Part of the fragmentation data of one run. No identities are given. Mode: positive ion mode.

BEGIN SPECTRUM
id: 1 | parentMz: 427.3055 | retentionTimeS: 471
427.3028/100.0
425.3273/21.8
425.2650/5.5
394.3316/5.8
386.1797/5.3
383.2206/5.5
382.3094/5.2
362.9169/4.8
357.1916/5.0
353.2752/5.0
351.2485/5.0
350.7173/5.0
335.1169/6.1
335.0841/5.9
333.2395/5.0
329.1718/5.3
324.2369/4.8
315.3665/5.3
314.9354/4.8
303.1828/5.1
301.2176/4.8
299.1987/6.7
297.0592/5.9
288.9186/15.5
278.1562/4.8
275.1767/4.7
275.0744/4.8
263.2060/4.6
249.1473/6.7
235.1209/4.6
212.1071/6.2
205.0847/4.6
204.9564/5.2
177.1241/5.1
173.0997/5.6
150.9719/5.2
END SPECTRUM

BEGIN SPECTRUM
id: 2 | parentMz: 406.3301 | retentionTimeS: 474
406.3263/100.0
404.2971/22.1
388.3188/31.1
381.1501/20.8
376.3239/17.4
371.1526/17.4
363.2464/20.0
362.8438/17.4
360.2634/20.4
347.1552/17.9
327.2386/17.9
327.1451/27.2
320.2234/19.6
306.2293/18.3
303.1270/18.7
293.1713/29.4
279.2257/19.1
278.8501/17.4
276.1952/96.6
275.0971/23.8
268.1497/22.1
264.1979/18.3
263.1734/21.7
257.8600/19.6
250.1744/34.5
243.7529/20.0
237.1495/23.8
235.1906/32.3
233.2231/21.3
226.9677/17.9
220.1737/19.6
207.0243/18.3
203.1451/17.9
195.1208/38.3
155.0908/17.4
144.0681/20.4
END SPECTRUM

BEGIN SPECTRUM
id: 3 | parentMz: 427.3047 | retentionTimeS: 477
427.3030/100.0
425.3187/33.0
425.2778/4.4
425.2389/4.3
423.3121/3.9
412.2955/4.0
411.3147/3.9
408.3288/4.7
407.3258/9.2
402.6972/5.0
388.2352/4.3
384.7255/4.3
381.3133/5.0
376.1424/4.6
370.2060/3.9
349.6963/5.7
349.2795/4.9
346.6546/4.4
343.1579/4.7
342.9883/4.8
338.1400/3.9
334.9889/4.9
333.6787/5.0
327.1666/4.3
322.2174/4.3
302.1609/4.9
288.9233/9.0
253.9121/5.0
243.0821/4.6
226.9484/6.9
203.0770/3.9
136.1158/4.1
133.0817/4.1
112.9568/4.2
112.0975/3.8
109.1002/5.0
END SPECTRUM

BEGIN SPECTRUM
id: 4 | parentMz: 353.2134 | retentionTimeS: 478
353.2130/100.0
351.2464/11.6
350.7212/3.2
343.9332/3.1
336.2935/3.0
335.2946/12.1
335.1643/3.9
334.3062/3.4
331.3098/3.6
323.2036/6.9
315.1899/4.5
312.6931/3.6
305.1859/4.0
295.2816/4.7
290.2924/3.4
288.9228/4.0
280.2996/5.6
267.1560/3.6
250.1462/3.9
249.1487/10.5
226.2251/3.2
221.1379/3.0
218.1734/2.9
217.1922/2.9
212.2021/3.4
203.1681/3.2
192.2243/3.4
184.1727/3.2
180.1140/3.1
177.1162/2.9
172.8825/2.9
163.1293/2.9
145.1070/3.2
142.1583/3.1
138.1344/3.7
95.0836/3.0
END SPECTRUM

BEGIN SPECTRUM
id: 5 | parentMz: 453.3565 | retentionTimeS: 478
453.3540/100.0
451.3757/6.4
451.3432/10.1
422.3593/6.4
418.0712/6.5
415.3328/7.1
413.2586/5.4
409.2305/6.1
401.3531/5.9
389.2484/5.4
376.3145/6.5
366.9359/5.4
365.2716/6.1
353.2566/5.7
353.2217/5.4
352.2548/12.6
351.2487/16.6
351.2171/5.7
311.2237/6.5
310.2413/6.2
309.2290/5.4
305.2902/6.2
304.2235/9.3
300.8447/5.7
285.1809/5.6
281.2135/7.3
263.1480/7.1
258.9963/7.3
253.1817/7.3
211.1545/6.2
197.1201/5.9
188.2084/7.1
171.0424/9.2
131.0896/6.4
119.0880/7.5
99.0365/9.2
END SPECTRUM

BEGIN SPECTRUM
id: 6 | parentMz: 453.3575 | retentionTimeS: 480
453.3552/100.0
450.3318/6.6
438.3249/7.1
436.3630/12.3
435.3396/15.5
419.7944/6.8
415.1842/7.9
391.2339/6.9
379.2801/6.9
376.3253/14.9
364.9028/8.8
359.1902/11.2
354.2149/8.8
353.2570/7.3
353.2157/6.8
352.2548/13.5
351.2468/32.6
351.1835/9.1
339.2652/6.4
324.2289/6.9
311.1927/7.1
310.2366/7.8
308.2288/7.3
299.1934/6.4
296.3291/6.6
282.2141/6.9
275.2054/8.3
273.1862/7.6
197.1117/7.8
177.1189/6.9
172.0539/6.9
171.1205/8.4
147.0845/7.8
128.9901/9.0
113.0163/6.4
98.0368/8.1
END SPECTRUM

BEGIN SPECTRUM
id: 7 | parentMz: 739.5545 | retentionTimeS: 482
720.9785/8.1
702.4794/8.3
699.3654/8.9
692.7908/7.9
674.3751/8.1
660.4665/8.3
535.2980/7.9
515.2598/7.5
498.3104/9.3
480.7930/10.3
465.1545/11.5
456.2390/7.7
449.2429/7.5
446.2779/9.1
439.1837/7.9
422.8871/9.7
412.9108/7.9
412.3488/7.9
412.2976/7.7
411.3442/7.5
410.3376/24.0
409.3280/100.0
395.2954/9.1
393.2956/7.9
390.2914/7.5
388.3160/9.5
376.3181/30.9
353.2118/10.9
349.2021/7.9
291.1781/8.9
263.1674/9.3
262.1868/9.3
215.1763/9.7
195.0938/8.1
163.1115/16.0
137.0605/9.7
END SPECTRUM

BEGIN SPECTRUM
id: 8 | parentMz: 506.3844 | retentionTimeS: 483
503.8299/10.6
503.3102/11.9
489.2875/11.1
487.3426/8.7
460.3660/8.7
460.1410/8.7
443.3685/8.2
430.2531/8.2
419.1418/8.2
408.1116/9.1
390.3130/9.3
384.2614/10.8
375.3221/14.7
375.1629/9.5
374.2941/16.5
372.2618/9.3
371.7359/8.2
359.2255/10.4
358.1701/9.3
357.2403/8.5
353.2302/11.7
305.0743/10.4
295.1069/9.3
292.1942/8.9
281.1316/8.5
264.1884/11.1
263.1824/23.4
262.1791/100.0
236.1586/13.0
235.0872/11.3
229.2012/11.7
226.9439/9.5
221.1726/15.2
203.1424/8.5
179.1178/10.4
80.0948/10.0
END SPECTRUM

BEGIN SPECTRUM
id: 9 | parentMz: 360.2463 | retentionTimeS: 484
358.3575/57.1
358.2380/100.0
355.3534/62.4
345.2289/57.1
340.3641/40.3
335.1544/54.5
325.3147/51.9
319.1090/64.9
308.2278/63.6
306.7375/53.2
261.1459/45.4
257.1314/72.7
255.2009/45.4
251.1757/66.2
218.9053/51.9
173.9723/59.7
172.1000/55.9
158.9663/57.1
151.0962/50.6
143.8434/59.7
END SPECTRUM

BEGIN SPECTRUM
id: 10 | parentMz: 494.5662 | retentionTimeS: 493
494.5636/100.0
478.3378/7.3
477.3243/6.4
475.2857/11.1
456.3326/8.1
451.2997/7.0
448.2985/8.1
447.3003/6.6
432.2168/10.3
427.0147/8.6
426.3227/14.3
425.3251/8.3
424.4604/9.6
417.2619/9.2
413.2629/6.8
395.3113/6.8
386.6925/9.6
359.1279/9.6
349.2245/7.7
325.1472/8.1
288.9205/9.2
270.3201/9.0
264.1629/8.3
255.2083/9.4
220.9486/6.8
220.9249/7.1
207.1422/10.5
192.0726/9.8
188.1047/8.5
155.9971/10.3
140.0735/7.9
139.1070/7.9
119.0858/7.5
113.0206/8.6
END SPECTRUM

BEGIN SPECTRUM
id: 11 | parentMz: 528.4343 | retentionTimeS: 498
526.3168/6.0
525.8511/5.2
512.4057/5.2
503.4123/5.5
480.3410/5.8
422.2793/5.2
405.2280/5.2
399.2047/5.1
392.3113/5.5
382.2959/5.3
357.2161/5.3
333.1797/5.3
329.1989/8.6
311.1831/16.4
293.1704/5.2
293.0816/5.3
284.1418/16.4
278.2212/14.4
277.2126/100.0
272.3006/6.1
254.2158/5.5
247.1361/5.3
242.2224/6.0
238.2338/6.1
237.2237/11.0
230.1051/5.1
223.1250/6.4
219.2105/12.8
213.8895/5.4
195.1650/5.7
181.1509/5.1
167.1122/7.0
149.1280/5.3
121.0983/4.9
111.0082/5.1
101.0586/6.4
END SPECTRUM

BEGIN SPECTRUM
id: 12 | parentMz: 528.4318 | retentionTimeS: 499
506.5052/5.9
490.3801/5.5
489.3140/4.6
486.2765/4.9
459.3388/4.8
451.3078/5.5
410.3262/5.1
368.7833/4.9
337.1749/4.6
331.2187/4.7
331.1934/6.0
329.2013/8.0
311.1925/10.2
293.1794/10.8
291.1848/4.4
289.7112/4.7
278.2198/16.0
277.3030/4.8
277.2138/100.0
271.2355/5.9
266.1770/5.2
263.1252/9.4
255.2317/13.1
238.2210/6.4
237.2231/12.8
229.1531/5.3
219.2103/11.5
170.9929/5.1
167.1421/6.0
163.1546/4.7
157.1152/4.8
153.1256/4.5
151.0453/4.5
149.1293/5.6
137.0907/6.1
130.0479/4.4
END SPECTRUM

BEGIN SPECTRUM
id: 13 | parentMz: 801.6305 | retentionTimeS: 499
799.4855/11.6
703.1280/8.2
615.3990/8.0
605.4089/8.9
598.6356/8.5
595.3967/8.4
566.4186/8.2
565.4123/21.5
550.4260/8.5
549.4090/25.5
548.4055/43.8
547.4051/100.0
545.3137/8.5
528.6414/10.1
516.2675/8.9
512.2234/9.9
420.3478/11.6
376.3169/25.3
344.6606/8.0
329.1988/26.1
317.1801/9.7
312.1943/19.3
311.1888/70.1
299.1994/11.5
296.7128/8.4
293.1771/70.6
275.0875/8.4
264.0882/9.4
235.0446/8.2
234.1148/9.4
228.1870/8.5
223.0064/8.9
164.0660/8.5
139.0716/7.9
95.0817/8.0
45.0525/7.9
END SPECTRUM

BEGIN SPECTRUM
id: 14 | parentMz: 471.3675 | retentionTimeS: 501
471.3636/100.0
469.3525/8.3
468.5336/5.7
468.3958/5.7
468.3096/10.2
451.3156/5.4
447.2740/5.0
439.0457/5.1
433.0934/4.8
427.2441/6.1
423.2465/4.7
421.3855/5.7
419.3247/5.0
416.3669/5.0
414.2578/5.6
414.1768/5.5
407.2833/5.0
403.1566/7.5
357.2060/5.4
342.7856/6.4
338.2607/5.2
313.1763/5.1
311.1844/6.1
309.1899/5.9
288.1897/5.9
266.2431/6.2
265.1239/5.4
259.1271/6.0
239.2001/7.3
235.2090/6.4
231.1123/4.8
226.1109/5.5
191.0722/6.2
172.8874/4.6
172.0640/4.7
128.0670/5.1
END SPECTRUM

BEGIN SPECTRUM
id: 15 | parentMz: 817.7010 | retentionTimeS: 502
815.5258/4.2
813.5150/3.7
782.9095/3.2
682.2997/3.3
565.3818/3.5
480.2728/3.5
479.3442/3.2
441.3126/3.6
422.3557/4.1
421.3485/26.6
420.3447/100.0
403.3405/6.3
402.3339/6.9
377.1737/3.7
360.3162/3.4
332.3022/3.9
328.2943/3.7
310.1250/3.3
299.1998/4.2
291.2039/8.2
290.2952/3.6
290.2110/10.5
278.2046/12.1
249.2054/14.9
235.1968/3.2
234.1851/5.7
226.1288/3.9
220.1681/8.9
206.1499/6.4
205.0929/3.2
192.1366/6.3
164.1100/6.7
163.9893/3.5
150.0909/5.4
122.0578/4.2
90.9717/3.2
END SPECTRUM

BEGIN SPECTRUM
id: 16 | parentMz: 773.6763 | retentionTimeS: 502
689.4302/4.5
671.1008/4.4
667.4759/5.2
604.3409/4.4
422.3474/5.1
421.3470/11.1
420.3451/71.8
407.3034/4.7
402.3329/10.1
387.3533/4.3
377.3225/29.4
377.2651/5.9
376.6636/4.5
376.4551/4.3
376.3174/100.0
339.2535/4.8
309.2074/4.3
304.2298/7.2
299.1942/10.4
292.2143/4.6
290.2086/32.4
279.2090/4.7
269.8569/4.6
269.1283/5.8
264.2025/8.3
264.1331/5.6
249.2064/7.7
243.1410/4.8
206.1553/4.6
192.1357/6.6
192.0985/4.5
172.1189/4.7
165.1306/4.7
165.1102/9.7
141.9331/4.3
122.0534/5.1
END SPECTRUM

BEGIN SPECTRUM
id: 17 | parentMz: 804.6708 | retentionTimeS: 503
421.3451/7.1
420.3437/26.9
409.3214/6.1
408.3169/18.8
407.3133/100.0
290.2093/13.2
END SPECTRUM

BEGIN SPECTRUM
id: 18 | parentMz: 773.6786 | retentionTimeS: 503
771.4157/6.7
723.6195/7.4
717.3742/6.8
699.4113/8.3
638.6185/8.9
547.3926/6.7
497.1460/6.4
486.7764/6.5
477.1636/8.2
471.2561/6.4
424.2258/6.8
421.3457/17.8
420.3435/100.0
407.3088/15.7
402.3336/9.0
391.3002/8.2
380.0046/6.4
378.3194/8.9
377.3208/39.6
377.2649/7.6
376.3172/93.0
345.0371/6.7
317.2031/7.1
299.1881/15.7
291.2134/18.5
290.2111/48.3
289.1908/6.7
278.2122/6.8
275.2721/6.8
256.9052/7.4
250.2118/6.4
235.1999/7.6
206.1506/6.8
181.1034/6.4
164.1015/7.0
123.0780/6.7
END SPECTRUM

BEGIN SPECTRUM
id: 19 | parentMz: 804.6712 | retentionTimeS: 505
756.4604/3.1
583.3255/4.6
573.4221/3.2
571.6696/3.9
550.2549/3.2
548.3985/5.1
495.2568/3.5
470.3573/3.3
452.5084/3.5
439.3201/3.6
421.3442/6.6
420.3445/25.6
417.2849/3.8
410.2906/3.4
409.3255/13.5
408.3148/25.7
407.3833/3.1
407.3110/100.0
403.3063/3.1
360.9508/3.3
358.3275/3.6
343.3493/3.4
323.0679/3.1
312.1610/3.4
311.2790/4.1
291.2102/10.6
290.2115/6.3
267.0749/4.4
265.1929/3.1
246.8480/3.2
238.1268/3.4
171.1096/3.6
166.0448/3.1
128.0106/4.6
END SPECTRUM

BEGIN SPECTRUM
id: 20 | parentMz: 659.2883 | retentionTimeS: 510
659.2902/95.9
641.3762/7.0
636.8001/6.1
628.8992/6.2
615.2134/6.4
606.0361/6.2
589.3755/6.4
558.5558/6.2
543.2940/6.9
532.2216/6.4
518.3273/6.1
443.2933/6.5
405.2442/8.5
351.2506/7.4
347.1759/7.7
345.2374/6.1
340.2948/32.2
340.1895/6.6
339.2865/100.0
327.2247/6.9
317.1788/7.2
315.1898/6.6
309.1379/7.8
301.1658/6.2
299.2198/6.5
298.1614/8.0
283.1681/6.2
280.7448/6.2
277.1812/7.7
264.9688/6.0
249.1461/6.1
241.0851/7.2
237.1119/6.1
158.9693/6.9
153.9332/6.0
110.0985/6.1
END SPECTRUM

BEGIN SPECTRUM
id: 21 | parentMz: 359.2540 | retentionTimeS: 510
357.2744/67.3
356.9020/75.8
340.3731/72.4
340.2299/70.7
338.3419/69.0
337.9429/70.7
335.0258/67.3
320.2025/62.1
317.2074/67.3
313.2247/86.2
311.1885/82.7
308.8895/69.0
301.1859/63.8
295.9831/79.3
295.1858/60.3
295.0627/60.3
257.1577/89.7
246.8987/69.0
243.0887/74.1
234.1606/100.0
231.9062/77.6
229.1140/60.3
215.8629/60.3
209.0312/63.8
189.1214/74.1
173.0866/67.3
158.9618/63.8
151.1236/62.1
147.1134/60.3
113.9895/75.8
107.0849/74.1
52.9922/81.0
END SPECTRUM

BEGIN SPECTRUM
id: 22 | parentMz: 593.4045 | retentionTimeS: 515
593.4008/100.0
591.8943/4.5
591.3728/5.1
590.4425/3.8
575.3896/3.6
513.2139/3.5
479.2930/4.4
467.2848/3.1
461.2723/3.4
460.8706/3.2
432.2801/3.7
392.3076/3.6
377.2005/3.1
365.2403/3.2
334.1622/3.0
320.2231/3.0
303.2723/3.2
297.1683/3.2
290.1899/3.2
277.1342/3.4
264.1039/3.2
263.1578/3.6
255.1757/3.6
255.0581/3.0
239.0923/3.6
231.0124/3.0
217.8672/3.1
210.1199/3.0
193.1134/2.9
191.1409/3.4
167.1109/3.0
167.0723/3.0
140.1532/3.0
137.0867/3.0
137.0561/15.6
123.0779/3.5
END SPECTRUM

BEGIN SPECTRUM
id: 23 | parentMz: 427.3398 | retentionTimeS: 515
427.3366/100.0
425.3187/9.1
425.2858/4.7
424.2665/4.3
415.8552/7.0
415.3237/4.1
407.3483/5.5
393.3025/3.9
359.2438/3.8
340.2108/4.3
319.1875/4.3
314.8888/3.8
298.1229/4.9
293.1676/4.3
288.9263/3.0
283.9514/4.1
282.7687/6.1
256.2292/4.0
238.1146/4.0
229.0804/6.1
226.9466/5.6
225.1989/4.3
225.1615/3.2
219.2089/4.9
217.1832/4.3
212.0631/5.0
205.0842/3.8
186.1086/3.9
174.1405/4.7
171.0863/4.9
169.0979/4.2
163.1035/4.4
157.0425/4.3
146.0504/3.9
END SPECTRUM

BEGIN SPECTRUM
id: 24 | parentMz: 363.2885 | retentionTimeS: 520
363.2864/100.0
361.1910/4.0
357.2965/3.6
350.7953/4.1
347.3313/3.6
333.7407/3.2
323.1650/3.5
321.2394/2.8
320.7794/2.7
303.2336/5.5
299.1887/3.0
291.0996/3.5
256.2582/2.9
247.1236/3.5
235.9913/3.0
227.0697/4.1
226.9553/5.1
224.1907/2.9
211.2613/3.6
193.0030/2.9
188.0744/2.8
188.0280/3.7
183.1206/3.0
182.1603/3.2
180.2233/4.0
169.1214/2.9
165.1640/3.2
158.9647/5.5
154.1306/2.7
153.1315/4.1
151.0965/3.3
150.1317/2.7
147.1144/3.0
143.0737/3.6
120.0943/3.2
61.0349/3.3
END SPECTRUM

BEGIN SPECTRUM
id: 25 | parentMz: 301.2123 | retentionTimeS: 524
301.2113/100.0
299.3102/5.6
299.1958/18.4
299.1483/6.9
279.8315/8.5
276.2624/7.2
276.2188/7.7
275.2609/5.1
263.1251/8.3
259.2568/18.7
258.2536/33.0
257.2473/24.3
251.0596/6.4
243.2064/5.8
240.2416/6.4
239.2404/6.9
238.2194/7.2
222.2253/5.8
221.2265/7.0
217.2363/8.5
209.0454/15.2
199.0752/7.7
188.1700/10.7
187.1666/5.9
161.0942/6.7
160.1483/5.6
147.0530/5.9
140.8163/6.4
128.1572/7.4
121.1010/7.0
105.0718/6.1
99.9875/10.6
END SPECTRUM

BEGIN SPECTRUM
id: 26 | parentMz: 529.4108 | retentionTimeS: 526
529.4065/100.0
526.2714/11.3
509.3380/8.8
509.2481/7.6
508.4265/13.3
504.1318/8.4
497.2422/8.0
489.3516/7.4
489.2812/8.4
435.7473/9.4
431.1436/8.0
429.2158/10.1
420.8575/8.0
395.2065/9.2
383.8114/7.4
375.2270/8.2
361.2679/7.8
358.0896/11.1
352.3129/7.6
347.3358/8.6
335.1846/7.8
295.1913/9.6
264.1389/9.4
261.1231/8.8
255.2070/7.6
249.1796/8.0
236.2290/8.2
235.1413/8.0
235.0436/7.2
234.9155/8.2
226.9430/7.4
199.0379/9.2
145.0656/8.4
140.9528/8.4
END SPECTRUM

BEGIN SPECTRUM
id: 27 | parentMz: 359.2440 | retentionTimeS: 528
359.2412/100.0
357.2259/11.5
357.1905/12.3
343.1796/8.4
336.2828/10.4
331.2162/8.4
319.2264/9.0
316.2038/10.0
313.2132/9.0
311.2437/10.2
288.9155/9.2
286.2330/9.8
279.2256/13.1
250.1737/11.9
247.2452/9.8
243.2052/15.4
226.9464/8.6
220.1291/12.1
219.2293/10.2
215.1674/9.8
206.1915/9.0
188.9922/9.4
183.1310/9.6
173.1778/9.6
173.1149/22.5
158.9789/9.8
156.1085/8.6
155.1060/17.4
153.1238/10.2
145.0993/9.6
127.1069/10.4
125.1332/10.4
111.0819/12.1
110.1086/10.0
109.0994/10.7
50.9631/11.7
END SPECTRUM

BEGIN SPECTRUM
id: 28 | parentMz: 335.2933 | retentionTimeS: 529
335.2916/100.0
333.7081/6.6
333.2361/16.0
329.1788/5.2
315.6668/6.2
312.6858/5.1
312.2355/5.6
305.2273/7.2
303.7374/5.2
303.2460/6.3
296.2020/5.1
294.7309/8.4
294.2292/5.5
278.1328/6.5
277.2208/5.1
276.7272/7.1
276.2327/6.0
273.8674/5.2
273.1926/5.1
273.1415/5.9
254.1724/5.6
248.9983/5.5
245.0724/6.8
242.1337/5.6
235.1299/9.4
232.0788/5.1
196.1431/7.0
195.2048/7.4
189.1678/5.1
185.8700/6.3
181.1624/5.1
163.0420/5.9
151.1137/5.1
151.0330/5.6
139.1138/6.5
128.1054/5.5
END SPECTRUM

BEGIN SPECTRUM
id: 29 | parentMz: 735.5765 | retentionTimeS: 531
733.4840/3.1
381.2887/4.3
380.2858/21.8
379.2826/100.0
361.2664/3.3
251.1538/5.3
250.1486/20.8
249.1458/56.8
247.1210/4.1
END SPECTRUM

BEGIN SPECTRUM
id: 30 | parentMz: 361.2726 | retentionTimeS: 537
361.2698/100.0
359.2372/64.3
359.1719/6.0
350.2971/7.2
326.1158/6.4
321.8170/6.4
319.2229/6.2
316.1260/6.7
295.1866/6.9
292.1459/6.0
280.1973/7.8
276.8425/9.8
263.1440/9.0
242.1641/7.4
232.1693/7.8
226.9524/13.3
158.9688/8.3
132.0800/6.4
111.8468/7.1
END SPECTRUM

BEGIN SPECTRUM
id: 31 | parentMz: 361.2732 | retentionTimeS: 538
361.2717/100.0
359.2388/52.3
359.1791/1.9
358.1765/2.8
356.3857/1.9
342.3833/1.9
341.2825/2.1
339.2308/3.2
339.1978/2.3
332.8459/2.3
331.2131/2.5
322.1416/2.0
319.2189/6.2
316.2850/2.6
315.1285/2.6
313.1355/2.2
304.2396/2.2
295.1983/1.9
293.9174/2.0
290.9800/2.0
284.2059/3.1
263.0791/2.5
254.1748/2.8
251.1598/2.0
248.1816/2.6
247.8870/1.9
233.2803/2.4
228.0539/2.1
227.9608/2.0
226.9496/3.5
220.8056/1.9
158.9629/4.0
END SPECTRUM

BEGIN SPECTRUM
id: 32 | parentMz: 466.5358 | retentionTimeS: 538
466.5344/100.0
464.3382/4.0
447.1974/4.3
419.3539/9.4
419.2342/3.8
407.3507/5.6
403.3610/5.1
401.3291/4.5
400.3353/3.9
397.7550/4.6
389.3214/3.9
353.2924/4.4
350.2950/4.8
323.2822/4.3
321.2515/5.4
299.8363/5.2
281.0473/3.9
271.3198/4.3
248.2443/3.7
247.0228/5.3
241.2696/4.4
235.2360/4.7
234.1536/4.2
219.1319/3.7
204.1842/3.6
203.1843/4.4
193.1242/3.9
177.1552/4.4
168.0650/5.7
163.0803/3.7
161.0836/4.5
144.0701/3.6
143.0768/4.9
138.1339/4.0
133.1067/4.1
119.0810/3.7
END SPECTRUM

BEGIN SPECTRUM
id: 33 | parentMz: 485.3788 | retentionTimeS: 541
485.3779/100.0
483.3156/11.8
482.8059/7.7
482.3425/6.2
464.5313/7.5
461.2768/7.7
453.7841/10.5
444.2692/5.5
443.2753/13.2
414.7805/7.5
409.2700/8.9
372.1001/6.2
353.0801/8.0
351.9036/5.3
349.2125/9.6
339.2608/9.1
335.1892/8.6
323.2355/6.4
313.1255/6.4
231.2213/6.8
229.0835/6.8
226.9577/16.8
213.9892/7.0
153.0526/9.4
151.0059/6.2
133.0426/8.7
130.0409/7.8
END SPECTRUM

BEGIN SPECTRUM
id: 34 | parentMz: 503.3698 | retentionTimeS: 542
501.3446/49.2
488.4244/83.6
484.3857/57.4
472.3671/65.6
467.3410/68.9
466.3390/57.4
465.2480/60.6
462.2776/67.2
456.3443/80.3
443.2716/63.9
431.2812/72.1
419.8303/57.4
407.1467/65.6
405.1372/68.9
394.2545/72.1
360.2557/77.0
345.9027/100.0
320.8790/96.7
316.1511/60.6
261.0948/60.6
215.0708/60.6
209.1460/60.6
203.0458/68.9
201.1557/67.2
201.0005/63.9
191.0805/78.7
178.0521/68.9
177.0496/65.6
113.1367/78.7
END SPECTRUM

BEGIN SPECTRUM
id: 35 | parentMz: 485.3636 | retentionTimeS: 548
485.3582/100.0
483.3632/3.0
483.3219/2.5
482.5117/2.0
467.0609/1.9
457.7181/2.2
455.3282/2.1
452.2839/2.0
447.4250/2.3
443.2760/2.2
439.9543/1.8
424.5163/1.9
421.3115/2.2
420.7969/2.2
407.3132/1.9
401.0130/2.1
386.0026/2.0
371.4320/2.4
368.9008/1.9
356.2207/1.8
347.1472/2.1
346.8803/1.8
346.7246/1.9
318.1818/2.4
301.1476/1.9
280.8940/2.2
273.1459/2.3
265.1819/1.9
237.0499/2.1
236.9059/1.8
224.1307/1.8
223.7405/2.0
202.1333/1.9
197.0971/2.2
169.0771/1.8
165.9422/2.3
END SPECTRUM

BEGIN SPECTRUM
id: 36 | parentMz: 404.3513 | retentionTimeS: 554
404.3487/100.0
402.2644/1.4
396.0540/1.5
369.1529/1.5
367.2776/1.5
360.3306/1.4
356.9947/1.4
345.3212/1.3
339.1832/1.3
338.9486/1.5
333.1620/1.5
326.2917/1.4
325.0489/1.4
319.1800/1.7
315.0191/1.5
301.1508/1.4
300.6882/2.4
294.2075/1.6
275.1658/1.9
268.2990/1.3
257.1727/1.6
247.8651/1.8
243.1219/1.5
239.1320/1.7
237.0865/1.3
226.9432/2.3
225.1239/1.5
215.1433/1.5
195.0318/1.3
175.1081/1.6
158.9612/1.3
133.9899/1.4
114.9538/1.4
110.1064/1.9
110.0814/1.5
END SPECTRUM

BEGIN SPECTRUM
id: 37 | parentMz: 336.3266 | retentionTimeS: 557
336.3260/34.4
320.3004/26.9
319.2981/100.0
302.2933/12.6
301.2852/39.5
292.1499/10.1
277.2903/9.5
268.2574/7.9
266.2362/6.7
254.2517/7.3
251.8804/6.6
249.2251/6.6
246.2359/7.2
221.2222/6.9
198.1843/6.9
191.1356/6.7
181.1548/6.6
181.1356/7.8
177.1637/6.6
175.9841/8.8
163.1469/6.4
161.1321/11.6
154.1208/6.7
151.1528/7.6
147.1154/6.7
140.1039/7.3
136.1205/8.1
121.1029/7.9
119.0835/6.4
111.1136/7.3
111.0843/6.3
110.1109/7.2
109.1000/18.6
107.0869/6.4
95.0816/8.8
46.9886/7.2
END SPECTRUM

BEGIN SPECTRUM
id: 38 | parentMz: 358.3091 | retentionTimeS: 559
358.3072/100.0
356.2281/1.4
356.2018/1.5
353.1432/2.0
338.7326/2.2
337.0935/1.7
335.7172/2.1
333.3038/2.1
329.0660/1.4
325.1531/1.6
314.8496/1.4
314.8249/1.5
311.6968/1.6
308.0740/1.7
307.2013/1.5
300.6814/2.1
288.9259/2.3
273.8864/1.4
271.9071/1.7
267.2634/1.6
263.1632/1.5
253.1416/1.5
249.2647/2.1
247.0886/1.4
238.9413/1.7
231.8690/1.8
227.1262/1.6
226.0387/1.8
221.9133/1.5
220.9439/1.5
170.9169/1.3
139.0008/2.1
137.1276/1.6
113.1365/1.8
110.1023/1.4
109.1000/1.5
END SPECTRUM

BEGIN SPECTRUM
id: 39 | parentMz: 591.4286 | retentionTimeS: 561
591.4236/100.0
589.4537/10.9
589.3939/21.2
588.4282/18.1
588.2920/9.4
587.4041/7.2
575.5306/7.4
546.8053/7.8
522.3939/7.4
519.2506/8.3
516.7818/7.0
486.7977/9.2
485.3582/10.3
456.8329/11.2
456.2205/8.3
452.8174/7.0
388.8546/7.8
374.9963/9.9
373.9449/7.0
369.2679/8.3
355.2785/8.9
354.3341/9.6
351.1787/7.8
346.0134/7.6
345.1476/7.0
324.1420/6.9
309.2141/6.9
283.1904/7.6
253.1005/10.5
234.1203/7.0
225.1450/8.0
218.9201/8.0
197.1167/6.9
195.0987/9.6
190.1405/11.0
139.0713/8.3
END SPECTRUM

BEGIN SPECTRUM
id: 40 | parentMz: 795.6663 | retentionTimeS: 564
411.3345/5.6
410.4146/3.1
410.3308/27.6
409.4273/3.2
409.3289/100.0
408.3180/11.2
407.3153/24.5
336.6961/3.1
158.9601/3.3
END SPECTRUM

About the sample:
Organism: Cyanobacteria
Acquired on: maXis
Preparation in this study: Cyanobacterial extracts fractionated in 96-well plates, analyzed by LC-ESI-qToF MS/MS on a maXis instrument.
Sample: method: LC-ESI-qToF MS/MS, maXis
Project: Cyanobacteria
